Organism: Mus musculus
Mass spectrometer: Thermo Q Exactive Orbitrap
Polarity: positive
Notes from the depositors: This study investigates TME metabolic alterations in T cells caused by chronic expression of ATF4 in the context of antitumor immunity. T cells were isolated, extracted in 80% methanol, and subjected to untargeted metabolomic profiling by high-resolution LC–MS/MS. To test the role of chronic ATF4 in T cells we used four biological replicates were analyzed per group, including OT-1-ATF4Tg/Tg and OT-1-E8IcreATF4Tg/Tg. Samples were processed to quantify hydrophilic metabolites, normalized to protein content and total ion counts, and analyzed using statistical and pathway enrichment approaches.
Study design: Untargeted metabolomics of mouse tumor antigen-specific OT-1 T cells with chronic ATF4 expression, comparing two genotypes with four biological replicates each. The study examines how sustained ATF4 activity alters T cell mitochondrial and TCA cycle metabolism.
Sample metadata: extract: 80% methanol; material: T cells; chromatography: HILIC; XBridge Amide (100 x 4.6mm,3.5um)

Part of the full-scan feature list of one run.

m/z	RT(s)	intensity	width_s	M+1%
227.1749	1151	2.2e4	45	-
213.1018	1151	1.8e4	16	-
262.9775	1151	1.7e4	9	-
162.8992	1151	1.6e4	14	-
168.1130	1151	1.6e4	16	-
95.0603	1153	4.4e5	166	-
133.0988	1153	7.0e4	19	-
239.1485	1153	2.7e4	193	-
171.1853	1155	4.7e4	66	-
192.1380	1155	2.4e4	161	-
146.1774	1155	2.2e4	24	-
132.1137	1157	3.2e4	33	-
266.1509	1157	2.0e4	153	-
160.1159	1157	1.6e4	14	-
64.0159	1158	4.4e5	245	-
201.1019	1158	2.0e4	14	-
67.0291	1158	2.0e4	161	-
137.0649	1158	1.8e4	14	-
184.1806	1158	1.6e4	9	-
146.1590	1160	1.1e5	59	-
147.1706	1160	5.4e4	111	-
180.0764	1160	2.2e4	128	-
129.0739	1160	1.8e4	40	-
239.2225	1160	1.7e4	201	-
201.1594	1160	1.7e4	42	-
75.0916	1163	2.3e4	238	-
148.1653	1163	1.6e4	57	-
139.0975	1165	2.7e4	172	-
300.2009	1165	1.8e4	353	-
133.0988	1167	6.0e4	19	-
144.9820	1167	4.1e4	61	-
60.0576	1167	3.2e4	42	-
179.1257	1169	2.0e4	80	-
128.9534	1169	1.7e4	24	-
105.0423	1170	4.3e5	278	-
148.0966	1170	8.2e4	506	-
173.0919	1170	2.9e4	554	-
119.0603	1170	1.6e4	19	-
146.1594	1172	1.3e5	71	-
146.1600	1172	1.2e5	10	-
146.9800	1172	2.7e4	36	-
208.1077	1174	4.9e4	217	-
210.1000	1174	2.5e4	109	-
236.1390	1174	1.9e4	47	-
198.1486	1174	1.8e4	78	-
338.1610	1174	1.7e4	33	-
146.0870	1174	1.7e4	35	-
125.0837	1177	1.6e4	16	-
152.1067	1179	1.8e4	23	-
146.0867	1179	1.6e4	9	-
147.1705	1183	5.0e4	12	-
146.1780	1183	1.8e4	9	-
166.0543	1184	2.5e4	45	-
243.0822	1184	1.9e4	16	-
276.1335	1184	1.7e4	43	-
222.1120	1186	6.5e4	476	-
339.3109	1186	2.6e4	38	-
153.0652	1186	1.9e4	35	-
236.1218	1186	1.7e4	19	-
125.0426	1186	1.7e4	62	-
133.0605	1186	1.7e4	10	-
132.0972	1188	1.4e5	75	-
133.0989	1188	6.5e4	37	-
135.0843	1188	5.6e4	247	-
286.2482	1188	2.9e4	210	-
60.0575	1188	2.8e4	14	-
167.1006	1188	2.0e4	63	-
262.9774	1188	1.7e4	26	-
142.9479	1188	1.6e4	17	-
146.0870	1191	2.0e4	23	-
164.0817	1191	1.9e4	299	-
201.1018	1191	1.8e4	28	-
213.1128	1191	1.7e4	30	-
210.1120	1191	1.7e4	28	-
210.1233	1191	1.7e4	23	-
169.0757	1191	1.7e4	24	-
184.1806	1191	1.7e4	28	-
218.2110	1193	2.8e4	165	-
122.0713	1193	1.9e4	110	-
131.1291	1193	1.9e4	19	-
159.0914	1193	1.7e4	57	-
230.1396	1195	4.4e5	454	-
118.0826	1195	5.2e4	30	-
84.0573	1195	3.0e4	137	-
108.0681	1195	2.4e4	87	-
173.0781	1196	5.0e4	68	-
106.0456	1196	2.4e4	139	-
191.0812	1196	1.7e4	433	-
217.1040	1198	4.3e4	89	-
148.0875	1198	3.6e4	85	-
132.0970	1200	1.4e5	54	-
170.1592	1200	6.6e4	9	-
189.0520	1200	5.8e4	103	-
169.0371	1200	1.7e4	24	-
217.1542	1200	1.6e4	205	-
132.1201	1202	4.1e4	24	-
118.0905	1203	3.7e4	77	-
178.1224	1205	1.8e5	222	-
176.1391	1205	5.1e4	222	-
274.2735	1205	2.4e4	68	-
156.0804	1205	1.9e4	10	-
220.1327	1205	1.7e4	21	-
118.0920	1205	1.7e4	33	-
342.1802	1205	1.7e4	21	-
146.1592	1207	1.4e5	37	-
199.0899	1207	3.4e4	269	-
148.0875	1207	3.4e4	17	-
160.1159	1207	1.7e4	70	-
132.0609	1207	1.7e4	33	-
201.1596	1207	1.6e4	7	-
204.2261	1209	4.7e4	23	-
146.1861	1209	4.2e4	24	-
132.0853	1209	3.6e4	37	-
203.2227	1214	4.2e5	26	-
132.0968	1214	1.3e5	48	-
213.2070	1214	9.5e4	17	-
257.2331	1214	3.5e4	187	-
233.0781	1214	3.2e4	109	-
316.0505	1214	2.6e4	12	-
262.9774	1214	2.1e4	58	-
245.2331	1216	1.1e5	24	-
215.2226	1216	3.6e4	23	-
124.0237	1216	2.9e4	24	-
231.2175	1216	2.7e4	52	-
206.0771	1217	1.9e5	47	9
151.0962	1217	1.8e5	306	8
146.1697	1217	1.6e5	9	-
112.1120	1217	1.1e5	240	-
134.1173	1217	7.1e4	428	-
146.1744	1217	3.9e4	38	-
240.1437	1217	3.1e4	203	-
60.0576	1217	2.9e4	33	-
142.9479	1217	2.8e4	26	-
146.0865	1217	2.1e4	12	-
225.0716	1219	4.4e5	33	11
236.1488	1219	3.2e5	24	10
147.1621	1219	2.8e5	176	9
194.1173	1219	2.5e5	447	-
183.0612	1219	2.4e5	28	10
224.0876	1219	8.6e4	28	-
166.0511	1219	8.5e4	26	-
204.1227	1219	7.5e4	594	-
263.0272	1219	6.1e4	10	-
243.0822	1219	5.1e4	64	-
202.0557	1219	4.0e4	69	-
222.0006	1219	3.8e4	16	-
146.1764	1219	3.0e4	31	-
120.1018	1219	2.9e4	154	-
146.0923	1219	2.3e4	513	-
278.8803	1219	2.2e4	16	-
170.0922	1219	1.9e4	111	-
132.1121	1219	1.9e4	76	-
168.0765	1219	1.8e4	65	-
195.9768	1219	1.6e4	46	-
184.0452	1221	1.9e5	42	12
241.0491	1221	1.6e5	137	-
113.1072	1221	1.6e5	190	-
152.0470	1221	1.1e5	414	-
60.0639	1221	9.5e4	144	-
146.1727	1221	7.2e4	32	-
103.0865	1221	4.9e4	32	-
201.0718	1221	3.5e4	56	-
127.0501	1221	2.9e4	131	-
252.1436	1221	2.3e4	42	-
294.8540	1221	2.3e4	19	-
140.0015	1221	1.9e4	14	-
139.0501	1223	1.5e5	270	-
162.1122	1223	1.1e5	101	-
174.8957	1223	9.9e4	23	-
200.0227	1223	9.4e4	139	-
195.1127	1223	8.2e4	367	-
231.1334	1223	4.4e4	65	-
244.0662	1223	3.3e4	71	-
260.0437	1223	3.1e4	146	-
132.1207	1223	3.0e4	10	-
164.1279	1223	2.9e4	120	-
199.0386	1223	2.8e4	61	-
208.0747	1223	2.8e4	54	-
237.9782	1223	2.0e4	10	-
73.0760	1223	1.6e4	28	-
195.1224	1224	2.5e5	288	-
160.0966	1224	8.3e4	327	-
202.1070	1224	5.1e4	376	-
190.1071	1224	3.6e4	279	-
154.0608	1224	3.2e4	134	-
187.1075	1224	2.8e4	554	-
217.1180	1224	2.6e4	19	-
159.0761	1224	2.1e4	153	-
205.0968	1224	2.1e4	109	-
232.1539	1224	1.9e4	241	-
200.1755	1224	1.8e4	30	-
208.1328	1224	1.8e4	122	-
145.0971	1226	5.3e4	637	-
133.0989	1226	4.3e4	16	-
138.0548	1226	4.1e4	422	-
176.1279	1226	3.8e4	103	-
121.0759	1226	2.0e4	72	-
278.9511	1226	1.7e4	27	-
121.0395	1226	1.6e4	10	-
146.1176	1228	4.1e4	63	-
